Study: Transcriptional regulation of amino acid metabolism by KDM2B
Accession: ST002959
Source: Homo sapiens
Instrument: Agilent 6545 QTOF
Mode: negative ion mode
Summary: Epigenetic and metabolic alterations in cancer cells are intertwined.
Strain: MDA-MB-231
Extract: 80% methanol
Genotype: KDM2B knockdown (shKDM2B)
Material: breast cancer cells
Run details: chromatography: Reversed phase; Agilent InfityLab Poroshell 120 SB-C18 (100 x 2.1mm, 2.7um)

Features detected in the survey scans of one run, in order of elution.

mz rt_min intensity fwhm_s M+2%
250.057 18.67 3.6e5 36 -
203.020 18.69 1.5e6 38 -
234.045 18.69 9.6e5 39 -
140.993 18.69 4.3e5 56 -
174.955 18.70 1.9e6 63 -
277.050 18.70 1.3e6 41 -
216.038 18.70 5.6e5 46 -
319.064 18.70 4.8e5 39 -
150.025 18.70 4.6e5 48 -
247.028 18.71 5.9e5 33 -
321.057 18.71 3.7e5 41 -
204.017 18.72 5.5e6 39 -
320.061 18.72 6.7e5 39 -
274.061 18.72 3.7e5 43 -
205.013 18.74 7.8e6 39 -
248.024 18.74 1.6e6 34 -
158.011 18.74 9.6e5 38 -
130.016 18.74 4.3e5 42 -
218.031 18.75 5.4e6 45 -
219.027 18.75 4.8e6 44 24
263.034 18.75 2.9e6 48 -
261.042 18.75 2.5e6 49 -
105.016 18.75 2.2e6 47 -
249.020 18.75 1.6e6 34 -
159.007 18.75 1.4e6 37 -
104.019 18.75 1.1e6 46 -
151.021 18.75 1.0e6 49 -
236.041 18.75 4.4e5 36 -
189.035 18.75 4.1e5 40 -
237.038 18.76 3.6e5 36 -
262.038 18.78 4.2e6 49 -
306.045 18.78 1.3e6 50 -
260.046 18.78 8.3e5 46 -
131.012 18.78 5.7e5 43 -
304.052 18.78 3.8e5 49 -
217.034 18.80 2.3e6 46 -
305.049 18.80 9.2e5 49 -
307.041 18.80 7.5e5 49 -
174.023 18.81 7.0e5 38 -
179.014 18.83 4.2e5 36 -
96.959 19.73 2.8e6 62 -
146.937 21.92 4.4e5 87 -
190.928 21.94 9.2e5 87 -
197.807 24.52 1.1e6 324 -
195.810 24.52 9.4e5 318 -
199.804 24.52 5.5e5 320 -
190.928 26.26 6.3e6 103 -
336.859 26.26 9.2e5 54 27
174.933 26.26 3.9e5 38 -
188.932 26.26 3.9e5 72 -
136.908 26.26 3.9e5 107 -
146.937 26.34 2.9e6 104 -
102.947 26.34 4.8e5 73 -
211.873 26.55 5.6e5 101 -
213.871 26.61 3.8e5 98 -
